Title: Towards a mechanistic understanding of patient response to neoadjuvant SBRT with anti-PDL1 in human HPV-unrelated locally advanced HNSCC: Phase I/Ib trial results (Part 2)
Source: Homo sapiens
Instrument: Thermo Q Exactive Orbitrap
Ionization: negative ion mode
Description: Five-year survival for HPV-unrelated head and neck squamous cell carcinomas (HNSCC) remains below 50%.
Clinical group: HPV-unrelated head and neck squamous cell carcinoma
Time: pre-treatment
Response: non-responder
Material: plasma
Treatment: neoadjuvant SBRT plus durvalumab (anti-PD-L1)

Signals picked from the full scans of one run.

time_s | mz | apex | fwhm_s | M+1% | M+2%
201 | 130.027 | 4.8e5 | 45 | - | -
201 | 103.016 | 4.2e5 | 4 | - | -
201 | 121.027 | 3.0e5 | 45 | - | -
201 | 169.038 | 2.3e5 | 41 | - | -
202 | 269.248 | 4.2e5 | 3 | 17 | -
202 | 141.019 | 1.4e6 | 45 | - | -
202 | 143.035 | 1.2e6 | 45 | - | -
202 | 159.030 | 9.2e5 | 45 | - | -
202 | 168.030 | 5.2e5 | 45 | - | -
202 | 144.019 | 4.9e5 | 45 | - | -
202 | 188.057 | 3.3e5 | 46 | - | -
202 | 144.030 | 3.0e5 | 45 | - | -
202 | 198.041 | 3.0e5 | 45 | - | -
202 | 167.035 | 2.8e5 | 40 | - | -
202 | 158.035 | 2.6e5 | 41 | - | -
202 | 157.014 | 2.3e5 | 45 | - | -
202 | 160.025 | 2.1e5 | 45 | - | -
203 | 156.030 | 8.1e5 | 45 | 7 | -
203 | 155.035 | 7.8e5 | 45 | 8 | 8
203 | 132.019 | 6.3e5 | 45 | - | -
203 | 142.015 | 5.9e5 | 45 | - | -
203 | 144.043 | 4.9e5 | 45 | - | -
203 | 173.046 | 4.7e5 | 45 | - | -
203 | 119.024 | 3.2e5 | 45 | - | -
203 | 142.040 | 3.1e5 | 43 | - | -
203 | 184.025 | 2.6e5 | 45 | - | -
203 | 211.073 | 2.6e5 | 45 | - | -
203 | 140.024 | 2.4e5 | 40 | - | -
203 | 154.027 | 2.0e5 | 20 | - | -
205 | 122.035 | 1.4e6 | 45 | - | -
205 | 161.046 | 6.6e5 | 46 | - | -
205 | 103.016 | 4.4e5 | 6 | - | -
205 | 121.014 | 2.0e5 | 45 | - | -
205 | 147.030 | 2.2e6 | 45 | 6 | -
205 | 145.051 | 1.7e6 | 45 | 7 | -
205 | 157.051 | 1.2e6 | 45 | 7 | -
205 | 124.014 | 1.2e6 | 45 | - | -
205 | 130.040 | 1.1e6 | 46 | 8 | 25
205 | 134.035 | 9.0e5 | 46 | - | -
205 | 133.051 | 8.7e5 | 46 | - | -
205 | 145.014 | 8.5e5 | 45 | - | -
205 | 118.040 | 8.5e5 | 45 | - | -
205 | 132.055 | 7.3e5 | 47 | - | -
205 | 120.055 | 7.2e5 | 46 | 7 | -
205 | 172.062 | 6.4e5 | 45 | 8 | -
205 | 158.046 | 6.3e5 | 45 | - | -
205 | 174.041 | 6.3e5 | 45 | 8 | -
205 | 159.066 | 4.7e5 | 46 | - | -
205 | 186.041 | 4.6e5 | 45 | - | -
205 | 124.050 | 4.4e5 | 46 | 6 | -
205 | 171.066 | 4.2e5 | 47 | - | -
205 | 147.066 | 4.1e5 | 45 | 7 | -
205 | 146.046 | 3.7e5 | 45 | - | -
205 | 186.077 | 3.7e5 | 45 | - | -
205 | 149.046 | 3.6e5 | 45 | - | -
205 | 196.062 | 3.4e5 | 45 | - | -
205 | 123.030 | 3.1e5 | 45 | - | -
205 | 198.078 | 2.6e5 | 46 | - | -
205 | 200.057 | 2.4e5 | 45 | - | -
205 | 136.014 | 2.3e5 | 45 | - | -
205 | 138.030 | 2.2e5 | 46 | - | -
205 | 163.061 | 2.2e5 | 47 | - | -
205 | 225.089 | 2.0e5 | 41 | - | -
207 | 213.089 | 2.3e5 | 37 | 10 | -
209 | 121.051 | 4.6e5 | 47 | 8 | -
210 | 144.055 | 2.5e5 | 47 | - | -
210 | 583.256 | 2.4e5 | 2 | 39 | -
214 | 103.016 | 2.5e5 | 3 | - | -
215 | 97.003 | 3.4e5 | 12 | - | -
220 | 103.016 | 3.8e5 | 6 | - | -
222 | 106.040 | 1.6e7 | 46 | - | -
223 | 567.535 | 3.8e5 | 2 | 41 | -
224 | 283.264 | 1.6e7 | 3 | 20 | 2
224 | 379.252 | 2.2e5 | 4 | 25 | -
226 | 128.034 | 4.3e5 | 2 | - | -
226 | 309.280 | 3.0e5 | 3 | 20 | -
226 | 554.302 | 2.5e5 | 2 | 27 | 30
226 | 578.346 | 3.1e6 | 2 | 31 | 6
226 | 564.330 | 1.2e6 | 3 | 29 | 6
226 | 343.995 | 5.1e5 | 3 | 13 | -
226 | 375.293 | 4.0e5 | 2 | 25 | -
226 | 118.924 | 2.2e5 | 3 | - | -
226 | 519.390 | 2.1e5 | 2 | 32 | -
227 | 116.927 | 8.2e6 | 14 | - | -
227 | 141.016 | 2.9e6 | 2 | 4 | -
227 | 158.938 | 1.6e6 | 2 | 2 | 9
227 | 127.000 | 1.1e6 | 2 | - | -
227 | 117.927 | 1.0e6 | 14 | - | -
227 | 121.028 | 1.0e6 | 3 | 7 | -
227 | 816.576 | 5.5e5 | 2 | 53 | -
227 | 112.984 | 5.3e5 | 2 | - | -
227 | 156.990 | 3.9e5 | 2 | - | -
227 | 100.932 | 3.5e5 | 2 | - | -
227 | 114.933 | 3.2e5 | 16 | - | -
227 | 187.097 | 2.8e5 | 2 | - | -
227 | 761.582 | 2.7e5 | 2 | 44 | 13
227 | 844.607 | 2.7e5 | 2 | 51 | 20
227 | 115.919 | 2.7e5 | 2 | - | -
227 | 802.561 | 2.4e5 | 3 | 45 | -
227 | 159.938 | 2.1e5 | 2 | - | -
